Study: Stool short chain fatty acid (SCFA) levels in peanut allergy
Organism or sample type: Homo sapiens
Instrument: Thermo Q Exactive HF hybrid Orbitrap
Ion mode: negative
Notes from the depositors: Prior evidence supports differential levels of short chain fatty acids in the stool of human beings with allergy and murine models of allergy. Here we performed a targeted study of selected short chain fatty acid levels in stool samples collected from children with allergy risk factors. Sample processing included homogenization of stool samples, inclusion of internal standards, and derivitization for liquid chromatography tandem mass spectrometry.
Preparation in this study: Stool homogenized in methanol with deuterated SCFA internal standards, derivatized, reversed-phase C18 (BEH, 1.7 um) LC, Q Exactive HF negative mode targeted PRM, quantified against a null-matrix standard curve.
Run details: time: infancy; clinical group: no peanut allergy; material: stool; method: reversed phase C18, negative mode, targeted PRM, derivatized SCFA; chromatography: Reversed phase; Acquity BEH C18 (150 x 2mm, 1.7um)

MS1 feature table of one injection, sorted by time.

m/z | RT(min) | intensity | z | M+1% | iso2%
256.9857 | 8.32 | 5.9e3 | - | - | -
197.0756 | 8.32 | 1.8e4 | - | - | -
259.9341 | 8.32 | 7.8e3 | - | - | -
226.9006 | 8.32 | 7.1e3 | - | - | -
322.8873 | 8.32 | 7.0e3 | - | - | -
208.0725 | 8.32 | 6.7e3 | - | - | -
207.8781 | 8.32 | 5.9e3 | - | - | -
225.0474 | 8.32 | 5.7e3 | - | - | -
349.9380 | 8.33 | 2.1e4 | - | - | -
209.9211 | 8.33 | 1.5e4 | - | - | -
159.9384 | 8.33 | 9.8e3 | - | - | -
165.8937 | 8.33 | 2.5e4 | - | - | -
321.9041 | 8.33 | 7.6e3 | - | - | -
405.0177 | 8.33 | 5.5e3 | - | - | -
385.9766 | 8.34 | 1.3e4 | - | - | -
304.9179 | 8.34 | 6.0e3 | - | - | -
218.9632 | 8.34 | 5.7e3 | - | - | -
242.8748 | 8.34 | 5.5e3 | - | - | -
215.8867 | 8.35 | 7.6e3 | - | - | -
170.9855 | 8.35 | 6.9e3 | - | - | -
181.0102 | 8.35 | 5.5e3 | - | - | -
226.9179 | 8.35 | 9.6e3 | - | - | -
208.9840 | 8.35 | 6.3e3 | - | - | -
190.9931 | 8.36 | 8.1e3 | - | - | -
317.0231 | 8.36 | 7.9e3 | - | - | -
230.8999 | 8.36 | 6.0e3 | - | - | -
189.8703 | 8.36 | 8.7e3 | - | - | -
257.9193 | 8.36 | 6.5e3 | - | - | -
352.1749 | 8.37 | 9.3e3 | - | - | -
199.9210 | 8.38 | 2.8e4 | - | - | -
458.1439 | 8.38 | 1.9e4 | - | - | -
379.1939 | 8.38 | 6.7e3 | - | - | -
213.1130 | 8.38 | 5.6e3 | - | - | -
201.1130 | 8.38 | 1.3e4 | - | - | -
153.8678 | 8.38 | 1.2e4 | - | - | -
207.9842 | 8.38 | 5.8e3 | - | - | -
155.9307 | 8.39 | 5.8e3 | - | - | -
182.9768 | 8.39 | 5.7e3 | - | - | -
281.0258 | 8.39 | 7.8e3 | - | - | -
315.1917 | 8.39 | 6.8e3 | - | - | -
239.0925 | 8.40 | 1.9e4 | - | - | -
235.8632 | 8.40 | 1.3e4 | - | - | -
229.9372 | 8.40 | 5.6e3 | - | - | -
173.8286 | 8.40 | 3.1e4 | - | - | -
332.9983 | 8.40 | 5.8e3 | - | - | -
211.9924 | 8.40 | 5.5e3 | - | - | -
301.0320 | 8.40 | 5.5e3 | - | - | -
209.9211 | 8.40 | 1.5e4 | - | - | -
235.9907 | 8.40 | 1.5e4 | - | - | -
307.8910 | 8.40 | 7.8e3 | - | - | -
174.9968 | 8.41 | 6.5e3 | - | - | -
314.8745 | 8.41 | 6.3e3 | - | - | -
152.9776 | 8.41 | 5.7e3 | - | - | -
157.0499 | 8.41 | 6.7e3 | - | - | -
231.0083 | 8.41 | 5.5e3 | - | - | -
326.9042 | 8.41 | 5.5e3 | - | - | -
153.9325 | 8.42 | 1.2e4 | - | - | -
298.8877 | 8.42 | 6.6e3 | - | - | -
190.9932 | 8.42 | 7.2e3 | - | - | -
226.9275 | 8.42 | 6.8e3 | - | - | -
186.8876 | 8.42 | 6.2e3 | - | - | -
311.0166 | 8.42 | 5.8e3 | - | - | -
317.8308 | 8.43 | 8.9e3 | - | - | -
292.0112 | 8.43 | 5.7e3 | - | - | -
283.9472 | 8.43 | 7.4e3 | - | - | -
207.8780 | 8.43 | 5.8e3 | - | - | -
385.1525 | 8.43 | 6.8e3 | - | - | -
388.1715 | 8.44 | 7.3e3 | - | - | -
343.0227 | 8.44 | 6.7e3 | - | - | -
185.0062 | 8.44 | 6.3e3 | - | - | -
190.9931 | 8.44 | 8.7e3 | - | - | -
467.2869 | 8.45 | 6.3e3 | - | - | -
368.0870 | 8.45 | 1.3e4 | - | - | -
158.8924 | 8.45 | 8.0e3 | - | - | -
174.9970 | 8.45 | 6.8e3 | - | - | -
159.0655 | 8.45 | 6.0e3 | - | - | -
292.0067 | 8.45 | 5.8e3 | - | - | -
203.8442 | 8.46 | 1.2e4 | - | - | -
364.8784 | 8.46 | 6.1e3 | - | - | -
170.8326 | 8.46 | 2.3e4 | - | - | -
414.0926 | 8.46 | 1.3e4 | - | - | -
168.9804 | 8.46 | 6.0e3 | - | - | -
309.8705 | 8.46 | 5.8e3 | - | - | -
247.0201 | 8.47 | 6.9e3 | - | - | -
177.0399 | 8.47 | 6.7e3 | - | - | -
288.9370 | 8.47 | 5.9e3 | - | - | -
379.0041 | 8.47 | 6.2e3 | - | - | -
427.0416 | 8.47 | 6.2e3 | - | - | -
177.8649 | 8.47 | 5.9e3 | - | - | -
435.9725 | 8.47 | 5.8e3 | - | - | -
234.0523 | 8.47 | 5.7e3 | - | - | -
332.9225 | 8.47 | 5.5e3 | - | - | -
241.8826 | 8.47 | 2.3e4 | - | - | -
418.0356 | 8.47 | 1.0e4 | - | - | -
399.9205 | 8.47 | 6.0e3 | - | - | -
216.0130 | 8.48 | 8.3e3 | - | - | -
235.0036 | 8.48 | 6.0e3 | - | - | -
345.0185 | 8.48 | 5.5e3 | - | - | -
168.0020 | 8.48 | 7.7e3 | - | - | -
173.0813 | 8.48 | 7.1e3 | - | - | -
212.9107 | 8.48 | 6.9e3 | - | - | -
321.9041 | 8.48 | 6.3e3 | - | - | -
154.8977 | 8.48 | 6.2e3 | - | - | -
155.9308 | 8.48 | 5.8e3 | - | - | -
269.0258 | 8.48 | 5.5e3 | - | - | -
222.9110 | 8.49 | 7.7e3 | - | - | -
209.9209 | 8.49 | 1.2e4 | - | - | -
208.9841 | 8.49 | 6.9e3 | - | - | -
325.9016 | 8.49 | 6.3e3 | - | - | -
307.8754 | 8.49 | 5.7e3 | - | - | -
207.9841 | 8.49 | 5.6e3 | - | - | -
235.9902 | 8.50 | 1.6e4 | - | - | -
174.9969 | 8.50 | 6.8e3 | - | - | -
343.1184 | 8.50 | 6.7e3 | - | - | -
261.0168 | 8.50 | 6.5e3 | - | - | -
254.0608 | 8.50 | 1.6e4 | - | - | -
361.0136 | 8.50 | 6.1e3 | - | - | -
187.0067 | 8.50 | 5.8e3 | - | - | -
401.0062 | 8.51 | 5.5e3 | - | - | -
283.9473 | 8.51 | 8.2e3 | - | - | -
286.9126 | 8.51 | 5.6e3 | - | - | -
355.0040 | 8.52 | 6.3e3 | - | - | -
174.9971 | 8.52 | 7.1e3 | - | - | -
229.9373 | 8.53 | 6.1e3 | - | - | -
436.8779 | 8.53 | 5.8e3 | - | - | -
311.8339 | 8.54 | 8.0e3 | - | - | -
177.8442 | 8.54 | 5.5e3 | - | - | -
213.1040 | 8.54 | 3.2e4 | - | - | -
329.0072 | 8.54 | 6.4e3 | - | - | -
429.8603 | 8.54 | 6.0e3 | - | - | -
185.0063 | 8.54 | 5.8e3 | - | - | -
344.9797 | 8.54 | 5.7e3 | - | - | -
222.8991 | 8.54 | 5.7e3 | - | - | -
190.9932 | 8.55 | 7.9e3 | - | - | -
177.8649 | 8.55 | 5.7e3 | - | - | -
211.9924 | 8.55 | 5.6e3 | - | - | -
176.9516 | 8.55 | 8.2e3 | - | - | -
249.0194 | 8.55 | 6.8e3 | - | - | -
405.0178 | 8.55 | 6.6e3 | - | - | -
269.8454 | 8.55 | 6.3e3 | - | - | -
185.0026 | 8.55 | 6.2e3 | - | - | -
222.9836 | 8.55 | 5.6e3 | - | - | -
208.9840 | 8.55 | 5.5e3 | - | - | -
265.8903 | 8.55 | 1.1e4 | - | - | -
170.9869 | 8.55 | 8.4e3 | - | - | -
289.9372 | 8.56 | 7.3e3 | - | - | -
267.0265 | 8.56 | 6.5e3 | - | - | -
295.0214 | 8.57 | 5.5e3 | - | - | -
168.8356 | 8.57 | 1.4e4 | - | - | -
403.8790 | 8.57 | 6.7e3 | - | - | -
376.9041 | 8.57 | 5.5e3 | - | - | -
209.9210 | 8.58 | 1.3e4 | - | - | -
172.8297 | 8.58 | 1.2e4 | - | - | -
250.8877 | 8.58 | 1.0e4 | - | - | -
155.8649 | 8.58 | 8.5e3 | - | - | -
235.9902 | 8.58 | 1.4e4 | - | - | -
194.9055 | 8.58 | 9.3e3 | - | - | -
363.0093 | 8.58 | 6.4e3 | - | - | -
207.9840 | 8.58 | 5.6e3 | - | - | -
265.9109 | 8.59 | 1.9e4 | - | - | -
304.9178 | 8.59 | 7.6e3 | - | - | -
175.9682 | 8.59 | 6.0e3 | - | - | -
213.1131 | 8.59 | 5.6e3 | - | - | -
399.9204 | 8.59 | 6.5e3 | - | - | -
182.9768 | 8.59 | 6.0e3 | - | - | -
351.0291 | 8.59 | 5.5e3 | - | - | -
333.9386 | 8.60 | 7.4e3 | - | - | -
271.0415 | 8.60 | 6.9e3 | - | - | -
321.9041 | 8.60 | 6.5e3 | - | - | -
297.8981 | 8.61 | 8.9e3 | - | - | -
307.8910 | 8.61 | 6.1e3 | - | - | -
256.8466 | 8.61 | 5.9e3 | - | - | -
379.2346 | 8.61 | 2.9e4 | - | - | -
209.9210 | 8.61 | 1.2e4 | - | - | -
285.0371 | 8.61 | 5.9e3 | - | - | -
221.9212 | 8.62 | 2.4e4 | - | - | -
261.0168 | 8.62 | 6.9e3 | - | - | -
186.8876 | 8.62 | 6.6e3 | - | - | -
233.9105 | 8.62 | 5.9e3 | - | - | -
230.9862 | 8.62 | 3.1e4 | - | - | -
230.7663 | 8.62 | 2.8e4 | - | - | -
171.8313 | 8.62 | 2.1e4 | - | - | -
222.0520 | 8.62 | 1.5e4 | - | - | -
174.9981 | 8.62 | 8.6e3 | - | - | -
212.9107 | 8.62 | 8.1e3 | - | - | -
168.9054 | 8.62 | 7.7e3 | - | - | -
361.0134 | 8.62 | 7.5e3 | - | - | -
242.9863 | 8.62 | 7.1e3 | - | - | -
157.0499 | 8.62 | 6.9e3 | - | - | -
183.0069 | 8.62 | 6.7e3 | - | - | -
234.7616 | 8.63 | 2.7e4 | - | - | -
229.0105 | 8.63 | 1.7e4 | - | - | -
472.0842 | 8.63 | 1.6e4 | - | - | -
155.8734 | 8.63 | 1.4e4 | - | - | -
427.0863 | 8.63 | 7.7e3 | - | - | -
174.9966 | 8.63 | 7.0e3 | - | - | -
486.0236 | 8.63 | 6.0e3 | - | - | -
253.0307 | 8.63 | 5.5e3 | - | - | -
489.0003 | 8.63 | 2.3e4 | - | - | -
300.9920 | 8.63 | 1.3e4 | - | - | -
